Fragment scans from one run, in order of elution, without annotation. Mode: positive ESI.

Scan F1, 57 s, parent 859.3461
data = {85.0289: 7, 126.0554: 13, 127.0392: 8, 138.0554: 30, 145.0498: 22, 163.0607: 43, 168.0659: 28, 173.0932: 45, 186.0760: 14, 204.0871: 100, 205.0939: 8, 228.1360: 10, 274.1396: 25, 329.1829: 21, 366.1407: 21, 431.2127: 18, 501.2690: 17, 532.2606: 29, 533.2621: 8, 622.0287: 10, 704.3431: 44, 705.3563: 9}

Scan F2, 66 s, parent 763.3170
data = {126.0552: 53, 127.0385: 12, 138.0550: 29, 140.0687: 28, 144.0674: 12, 145.0502: 11, 163.0614: 17, 168.0653: 43, 169.0667: 9, 173.0920: 59, 186.0777: 22, 204.0860: 100, 205.0933: 12, 228.1341: 13, 274.1437: 32, 329.1829: 18, 366.1382: 14, 431.2130: 25, 501.2644: 13, 532.2628: 38, 704.3453: 31, 705.3394: 15}

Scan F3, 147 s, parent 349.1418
data = {84.0811: 3, 129.1017: 4, 136.0623: 100, 137.0623: 3, 144.0837: 4, 146.0565: 3, 147.0440: 4, 148.0720: 3, 159.0677: 3, 181.0530: 6, 182.0794: 3, 185.0801: 6, 197.0790: 3, 202.1090: 22, 203.1113: 3, 208.0779: 3, 220.1199: 57, 221.1215: 4, 230.1256: 3, 234.1259: 4, 241.0967: 3, 263.1395: 3}

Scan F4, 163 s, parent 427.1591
data = {70.0664: 7, 86.0988: 5, 110.0713: 3, 116.0708: 4, 128.1059: 6, 136.0628: 4, 147.0436: 4, 150.0786: 100, 151.0829: 13, 166.0656: 5, 173.1274: 5, 177.0565: 3, 177.0941: 4, 187.1081: 4, 213.1229: 13, 216.0905: 5, 229.1558: 46, 263.1429: 4, 295.1140: 13, 300.1099: 3, 330.1998: 4, 425.1828: 4}

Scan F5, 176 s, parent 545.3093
data = {70.0658: 2, 86.0981: 2, 116.0718: 1, 123.0554: 5, 126.0557: 3, 136.0786: 2, 177.0540: 2, 187.0738: 1, 195.1131: 4, 208.1427: 2, 213.1251: 20, 214.1275: 3, 215.1396: 3, 236.1398: 4, 287.0555: 8, 310.1764: 25, 311.1797: 5, 333.0822: 2, 335.0963: 5, 336.1017: 2, 367.0122: 3, 543.2415: 100}

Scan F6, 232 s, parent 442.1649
data = {120.0828: 1, 131.0503: 1, 147.0459: 2, 148.1126: 100, 149.1160: 12, 175.1236: 1, 176.1136: 1, 192.1038: 1, 217.1339: 4, 218.1387: 1, 235.1448: 10, 236.1512: 1, 279.1321: 1, 297.1495: 1, 439.2372: 1}

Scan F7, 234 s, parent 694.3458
data = {126.0229: 9, 159.1173: 2, 197.1328: 2, 199.1490: 2, 213.1639: 2, 224.0592: 2, 253.1960: 6, 281.2267: 2, 307.2438: 11, 308.2451: 2, 335.2396: 8, 350.1433: 3, 353.2470: 2, 368.1529: 2, 460.2515: 13, 461.2561: 4, 478.2623: 100, 479.2654: 35, 480.2645: 8, 496.2729: 9, 497.2787: 3, 514.2830: 4}

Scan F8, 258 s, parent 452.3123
data = {95.0603: 2, 95.0869: 2, 107.0861: 2, 110.0721: 35, 111.0745: 2, 112.0877: 4, 119.0850: 2, 149.1346: 3, 156.0775: 34, 157.0771: 2, 253.1977: 3, 271.2041: 2, 272.2080: 2, 293.2088: 2, 395.2954: 2, 396.3009: 3, 406.3075: 30, 407.3085: 9, 408.3188: 5, 434.2979: 2, 450.3002: 5, 452.3110: 100}

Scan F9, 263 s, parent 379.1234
data = {130.0493: 6, 135.1147: 2, 145.1016: 3, 173.0811: 5, 187.1086: 3, 188.1063: 6, 201.1163: 12, 202.1230: 100, 203.1258: 15, 216.1392: 29, 217.1425: 8, 257.0792: 3, 271.0985: 3, 363.3004: 5, 377.2839: 3}

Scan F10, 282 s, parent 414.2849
data = {81.0682: 6, 86.0070: 4, 93.0702: 5, 95.0874: 6, 105.0710: 4, 107.0903: 5, 132.0122: 36, 135.0810: 4, 147.1145: 4, 151.0583: 5, 159.1165: 6, 189.1665: 4, 195.0829: 5, 238.1291: 7, 256.1372: 21, 259.0999: 20, 284.1301: 4, 302.1423: 100, 303.1454: 11, 304.1424: 5, 412.2517: 5, 414.2854: 8}

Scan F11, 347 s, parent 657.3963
data = {126.0218: 6, 184.0717: 6, 199.0169: 4, 217.0331: 14, 293.2316: 4, 331.2216: 6, 397.3071: 4, 479.3119: 8, 481.2119: 4, 481.2924: 81, 481.3641: 29, 482.2957: 29, 482.3673: 15, 483.3041: 10, 483.3473: 7, 655.3403: 15, 657.3958: 100}

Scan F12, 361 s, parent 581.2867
data = {81.0713: 5, 188.1065: 38, 189.1056: 8, 203.1182: 73, 216.1388: 13, 230.1548: 7, 282.2801: 5, 322.2734: 10, 334.1753: 5, 347.1740: 9, 348.1792: 6, 349.1907: 69, 350.1968: 25, 388.2319: 13, 389.2203: 14, 390.2367: 17, 405.2533: 100, 406.2607: 17, 407.2656: 6, 409.2724: 13, 581.2872: 61}

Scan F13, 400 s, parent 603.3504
data = {141.0182: 6, 163.0008: 7, 163.1482: 3, 167.0706: 92, 168.0740: 11, 171.1166: 3, 181.0117: 7, 181.0861: 3, 191.1820: 4, 199.0223: 77, 200.0246: 7, 205.1981: 3, 217.0327: 27, 218.0370: 5, 235.1343: 4, 425.3391: 100, 426.3436: 28, 427.3249: 10, 428.3143: 3, 467.3517: 8, 485.2538: 5, 601.3722: 80}

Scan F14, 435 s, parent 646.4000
data = {181.0094: 1, 187.0752: 1, 199.0218: 7, 468.3567: 1, 469.3654: 100, 470.3689: 32, 471.3745: 6, 627.3864: 2, 646.4024: 9}

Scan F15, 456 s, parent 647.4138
data = {184.0777: 6, 199.0203: 6, 217.0384: 3, 469.3273: 5, 470.3734: 4, 471.3350: 4, 471.3816: 100, 472.3831: 33, 473.3938: 3, 647.4199: 15}

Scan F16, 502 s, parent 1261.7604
data = {126.0562: 4, 138.0556: 4, 144.0665: 4, 168.0663: 4, 186.0769: 26, 187.0798: 3, 204.0873: 55, 205.0905: 4, 366.1397: 100, 367.1431: 16, 368.1452: 3, 554.5138: 2, 555.5170: 1, 572.5250: 6, 573.5272: 2}

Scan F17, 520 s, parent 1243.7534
data = {126.0560: 4, 138.0558: 4, 144.0661: 4, 168.0661: 4, 186.0768: 28, 187.0804: 2, 204.0873: 56, 205.0900: 5, 264.2692: 3, 366.1400: 100, 367.1436: 15, 368.1460: 2, 518.4963: 3, 519.4999: 1, 536.5049: 5, 537.5075: 2, 698.5542: 1, 860.6068: 1, 1225.7402: 1}

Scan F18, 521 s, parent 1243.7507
data = {126.0547: 4, 138.0550: 5, 144.0666: 4, 168.0654: 3, 186.0772: 26, 187.0790: 3, 204.0876: 59, 205.0916: 7, 264.2706: 2, 366.1397: 100, 367.1425: 15, 368.1436: 3, 506.4937: 1, 518.4926: 4, 528.1966: 1, 536.5037: 7, 537.5061: 2, 860.6079: 1, 1225.7323: 2, 1226.7288: 1}

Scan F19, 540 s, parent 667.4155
data = {90.9769: 6, 283.2614: 4, 311.2955: 7, 312.2960: 3, 599.4288: 100, 600.4297: 44, 601.4363: 8, 621.4133: 17, 622.4146: 4}

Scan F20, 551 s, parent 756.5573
data = {502.3344: 1, 756.5580: 100}

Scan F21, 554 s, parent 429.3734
data = {81.0704: 7, 95.0876: 10, 123.1207: 8, 133.1051: 8, 145.1029: 8, 147.1166: 10, 158.9628: 14, 161.0999: 7, 163.1090: 7, 175.1133: 6, 184.8896: 12, 185.1308: 6, 189.1300: 7, 233.1569: 6, 239.1845: 7, 261.1863: 6, 393.3524: 13, 394.3603: 9, 411.3639: 20, 412.3656: 13, 427.3026: 20, 429.3711: 100}

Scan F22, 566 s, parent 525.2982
data = {142.9395: 59, 184.8900: 18, 193.0872: 3, 252.8724: 6, 283.2675: 6, 351.1791: 4, 481.2856: 8, 522.5186: 4, 522.5978: 100, 523.2585: 4, 523.3275: 4, 523.6020: 55}

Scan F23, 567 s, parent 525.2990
data = {142.9390: 46, 184.8903: 17, 252.8779: 10, 270.3182: 3, 295.1527: 4, 481.2824: 10, 482.2733: 3, 522.5976: 100, 523.2866: 4, 523.6000: 36, 525.2953: 8}

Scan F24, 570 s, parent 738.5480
data = {484.3300: 1, 738.5478: 100}

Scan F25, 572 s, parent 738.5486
data = {484.3232: 1, 738.5487: 100}

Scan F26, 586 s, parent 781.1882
data = {80.9482: 18, 200.9511: 31, 216.9248: 21, 226.9530: 48, 237.1086: 17, 242.8552: 15, 310.8322: 15, 320.8648: 20, 520.5132: 34, 538.5216: 15, 777.5671: 21, 781.1858: 100}

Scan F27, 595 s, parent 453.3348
data = {80.9480: 5, 90.9760: 5, 121.0648: 3, 184.8891: 11, 187.0364: 100, 188.0386: 14, 205.0443: 4, 216.9216: 3, 453.3358: 13}

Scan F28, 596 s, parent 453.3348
data = {90.9772: 9, 123.0401: 6, 182.8951: 6, 184.8897: 17, 185.8912: 8, 187.0370: 100, 188.0405: 22, 252.8771: 10, 451.2181: 6, 453.3326: 19}

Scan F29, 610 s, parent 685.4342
data = {90.9765: 7, 158.9674: 13, 175.0329: 5, 216.9233: 23, 218.9214: 7, 226.9515: 34, 243.9410: 8, 267.1278: 6, 311.1503: 5, 324.2003: 11, 325.2087: 11, 617.4513: 15, 618.4554: 10, 683.4189: 7, 683.5167: 5, 685.4368: 100}

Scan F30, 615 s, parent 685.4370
data = {82.9456: 4, 137.0585: 4, 158.9661: 12, 216.9269: 15, 218.9171: 5, 226.9509: 21, 243.9413: 6, 324.2073: 10, 352.8937: 6, 410.7586: 4, 617.4514: 16, 618.4539: 6, 663.1149: 6, 682.5366: 8, 683.4448: 8, 683.5107: 5, 685.4353: 100}

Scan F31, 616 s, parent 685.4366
data = {90.9774: 5, 158.9640: 9, 216.9232: 34, 218.9196: 6, 226.9519: 18, 227.9534: 4, 324.2084: 7, 325.2076: 4, 342.8605: 3, 343.2194: 4, 412.8496: 4, 617.4482: 27, 618.4563: 10, 629.4520: 4, 647.3701: 5, 683.4327: 7, 683.5309: 4, 683.6340: 5, 685.4340: 100}

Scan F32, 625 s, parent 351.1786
data = {80.9478: 8, 90.9764: 23, 158.9646: 12, 195.0960: 6, 233.1196: 8, 235.0940: 18, 291.1534: 6, 293.1382: 12, 349.1827: 100, 351.1791: 15}

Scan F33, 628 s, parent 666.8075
data = {90.9803: 5, 128.9601: 5, 158.9644: 18, 197.0785: 4, 200.9527: 13, 208.8943: 5, 216.9218: 11, 226.9508: 52, 237.1065: 4, 295.1456: 4, 311.2967: 100, 312.2978: 13, 362.9309: 5, 379.1703: 4, 599.4913: 5, 663.4388: 10, 664.4540: 8}

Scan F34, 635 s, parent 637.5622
data = {90.9771: 6, 123.0425: 2, 140.0703: 1, 158.9646: 6, 179.0666: 1, 200.9512: 2, 216.9249: 2, 217.1193: 1, 221.1143: 2, 226.9518: 15, 235.1288: 1, 237.1063: 3, 283.2627: 5, 291.1634: 1, 311.2941: 4, 333.1668: 1, 365.1714: 1, 634.1423: 1, 635.3405: 2, 635.3973: 2, 635.4791: 2, 637.5635: 100}

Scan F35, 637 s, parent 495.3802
data = {90.9768: 30, 123.0415: 11, 158.9653: 65, 162.9972: 8, 179.0667: 7, 184.8906: 12, 193.0851: 8, 226.9521: 47, 237.1098: 25, 242.2842: 6, 251.1225: 6, 323.1545: 7, 357.2071: 6, 493.2104: 9, 493.2781: 9, 493.3156: 18, 495.3807: 100}

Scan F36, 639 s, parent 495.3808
data = {90.9783: 54, 158.9642: 100, 162.9978: 10, 187.0371: 18, 226.9528: 58, 235.1298: 9, 237.1120: 11, 242.8459: 9, 265.1044: 10, 267.1261: 9, 270.3195: 10, 271.3197: 10, 493.2274: 28, 493.3170: 31, 495.3877: 13}

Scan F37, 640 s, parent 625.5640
data = {90.9764: 6, 123.0419: 3, 158.9660: 7, 200.9521: 4, 216.9222: 10, 218.9187: 4, 226.9510: 17, 331.9585: 4, 351.9567: 3, 393.9736: 4, 413.9738: 5, 415.9713: 3, 455.9914: 5, 475.9935: 5, 477.9903: 7, 540.0034: 17, 541.0109: 5, 558.0188: 7, 622.0284: 82, 623.0309: 38, 624.0316: 10, 625.5646: 100}

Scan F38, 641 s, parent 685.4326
data = {90.9773: 3, 123.0446: 4, 158.9642: 2, 181.0878: 3, 209.0780: 5, 216.9251: 19, 218.9194: 5, 226.9520: 18, 265.1049: 2, 295.1535: 3, 311.1370: 2, 411.1975: 2, 619.4610: 3, 627.5251: 2, 682.4424: 2, 683.3889: 3, 683.4604: 4, 685.4370: 100}

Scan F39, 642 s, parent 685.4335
data = {80.9495: 2, 123.0429: 2, 158.9650: 7, 179.0708: 2, 197.0789: 2, 216.9230: 13, 226.9515: 14, 237.1102: 2, 284.9090: 3, 553.4570: 2, 619.4641: 5, 620.4731: 3, 627.5528: 2, 682.4471: 3, 683.4360: 3, 683.5746: 3, 685.4348: 100}

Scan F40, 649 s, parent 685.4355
data = {90.9777: 3, 137.0595: 2, 158.9655: 3, 181.0836: 2, 200.9525: 2, 206.8933: 2, 208.8880: 2, 209.0807: 2, 216.9226: 13, 218.9196: 5, 226.9519: 15, 420.8779: 2, 682.5642: 2, 683.4172: 3, 683.6169: 2, 685.4342: 100}

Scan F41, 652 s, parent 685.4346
data = {216.9224: 1, 685.4344: 100}

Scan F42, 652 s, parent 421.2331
data = {80.9482: 30, 82.9451: 6, 90.9778: 22, 132.9886: 6, 137.0590: 7, 146.9828: 37, 158.9647: 29, 179.0657: 8, 181.0853: 12, 203.0452: 10, 216.9203: 10, 221.0545: 35, 235.1334: 11, 237.1091: 11, 267.1192: 6, 295.1555: 8, 305.1694: 6, 321.1420: 53, 363.1784: 7, 419.2715: 11, 419.3105: 15, 421.2310: 100}

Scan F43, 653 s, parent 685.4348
data = {685.4349: 100}

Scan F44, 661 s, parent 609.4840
data = {123.0419: 9, 137.0573: 7, 158.9610: 6, 197.0828: 7, 200.9536: 49, 216.9265: 7, 226.9495: 6, 235.1337: 6, 237.1065: 7, 253.1073: 7, 255.2345: 8, 283.2643: 100, 284.2665: 29, 285.2766: 8, 311.2937: 16, 316.2341: 12, 381.1853: 7, 606.6287: 6, 606.6874: 22, 607.3821: 9, 607.6988: 6, 609.4849: 43}

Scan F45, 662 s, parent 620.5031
data = {177.0874: 3, 202.1241: 10, 217.1457: 5, 226.9521: 3, 331.9504: 4, 351.9630: 5, 393.9702: 9, 413.9780: 8, 415.9741: 7, 455.9890: 5, 457.9862: 4, 475.9923: 10, 477.9908: 17, 540.0077: 42, 541.0106: 3, 558.0135: 8, 567.4707: 3, 604.4741: 25, 605.4762: 11, 617.4615: 8, 618.5240: 3, 620.5038: 100}

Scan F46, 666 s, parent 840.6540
data = {158.9635: 1, 226.9517: 4, 362.9278: 2, 423.2351: 1, 430.9131: 1, 646.6113: 1, 665.6245: 1, 682.6272: 1, 818.5403: 1, 840.6525: 100}

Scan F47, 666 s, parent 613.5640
data = {123.0412: 1, 158.9657: 1, 195.0991: 1, 216.9230: 1, 226.9474: 1, 251.1322: 1, 253.1057: 1, 255.2336: 2, 283.2632: 12, 284.2649: 3, 285.2662: 1, 295.1484: 1, 307.1580: 1, 311.2934: 1, 610.4953: 1, 610.5806: 2, 611.2957: 1, 611.4263: 1, 611.5168: 1, 611.5758: 1, 611.9213: 1, 613.5643: 100}

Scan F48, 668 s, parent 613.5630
data = {90.9785: 1, 137.0567: 1, 158.9658: 1, 216.9237: 2, 226.9529: 2, 237.1113: 1, 255.2304: 1, 279.1219: 1, 283.2630: 10, 284.2666: 2, 295.1553: 1, 311.2917: 1, 312.3060: 1, 336.3225: 1, 353.3489: 1, 610.4962: 1, 610.5714: 2, 611.2928: 1, 611.3958: 1, 611.5283: 1, 611.5750: 2, 613.5639: 100}

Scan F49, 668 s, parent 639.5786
data = {90.9771: 1, 128.9548: 1, 158.9635: 2, 179.1043: 1, 193.0870: 1, 195.0961: 1, 200.9528: 1, 216.9174: 1, 226.9535: 3, 228.9578: 1, 237.1087: 1, 243.9377: 1, 283.2632: 5, 284.2700: 1, 296.0504: 1, 307.1499: 1, 311.2945: 4, 312.3003: 1, 637.3701: 1, 639.5797: 100}

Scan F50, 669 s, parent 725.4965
data = {123.0435: 1, 158.9662: 2, 216.9244: 3, 226.9555: 5, 237.1066: 1, 352.8973: 1, 685.4366: 100, 686.4385: 39, 687.4448: 11, 725.4935: 13}

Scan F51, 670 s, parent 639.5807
data = {123.0399: 1, 158.9642: 2, 164.0806: 1, 197.0781: 1, 200.9540: 2, 216.9224: 1, 226.9523: 1, 231.0642: 1, 243.9409: 1, 265.1032: 1, 283.2630: 7, 284.2660: 1, 299.1213: 1, 311.2979: 3, 312.3115: 1, 315.1897: 1, 437.1922: 1, 636.3497: 1, 637.3272: 1, 637.3693: 1, 637.5496: 1, 639.5795: 100}

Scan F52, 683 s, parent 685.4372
data = {90.9788: 1, 193.0878: 1, 195.1000: 1, 216.9235: 3, 226.9525: 5, 237.1126: 1, 559.5159: 4, 560.5162: 2, 621.4751: 1, 683.3745: 1, 683.4344: 2, 683.5561: 1, 683.6229: 2, 685.4357: 100}

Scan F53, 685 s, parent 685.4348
data = {90.9760: 1, 123.0396: 1, 158.9634: 2, 195.0950: 1, 211.0976: 1, 216.9233: 4, 218.9194: 2, 226.9514: 5, 251.1303: 1, 280.9951: 1, 309.1745: 1, 353.1924: 1, 354.8917: 1, 560.5136: 1, 681.9443: 1, 683.4323: 1, 683.6346: 2, 685.4356: 100}

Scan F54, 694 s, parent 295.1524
data = {90.9770: 100, 123.0425: 7, 158.9647: 22, 179.0682: 32, 186.2233: 8, 195.0993: 5, 226.9542: 5, 235.0942: 12, 237.1099: 20, 293.1290: 6, 295.1523: 12}

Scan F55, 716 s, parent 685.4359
data = {123.0445: 1, 158.9648: 4, 200.9510: 2, 216.9234: 4, 226.9507: 5, 235.1274: 3, 287.0873: 1, 682.5806: 1, 683.4388: 2, 685.4352: 100}

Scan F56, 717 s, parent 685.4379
data = {123.0425: 1, 158.9653: 3, 181.0805: 1, 200.9505: 2, 216.9239: 6, 218.9218: 1, 226.9519: 6, 682.4135: 2, 683.2438: 1, 683.3564: 1, 683.4373: 3, 683.5414: 1, 683.6229: 2, 685.4363: 100}

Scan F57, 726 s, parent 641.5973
data = {90.9781: 3, 158.9639: 6, 200.9536: 12, 216.9227: 12, 226.9505: 6, 243.9415: 5, 283.2658: 40, 284.2679: 11, 311.2943: 29, 312.2969: 9, 336.9297: 2, 371.1584: 3, 638.5494: 2, 638.6083: 12, 639.4111: 5, 639.5538: 2, 639.6174: 7, 641.5958: 100}

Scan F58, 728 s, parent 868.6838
data = {90.9786: 1, 158.9649: 1, 200.9548: 1, 226.9518: 4, 362.9263: 1, 430.9149: 1, 868.6844: 100}

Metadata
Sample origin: Mus musculus
Acquired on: maXis
Sample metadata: extract: 50% methanol; treatment: Salmonella infection; time: day 0; method: C18 reverse phase, positive ESI, Bruker maXis Impact; health: healthy; sex: male; material: feces
Project: SEED - Mouse Fecal Samples
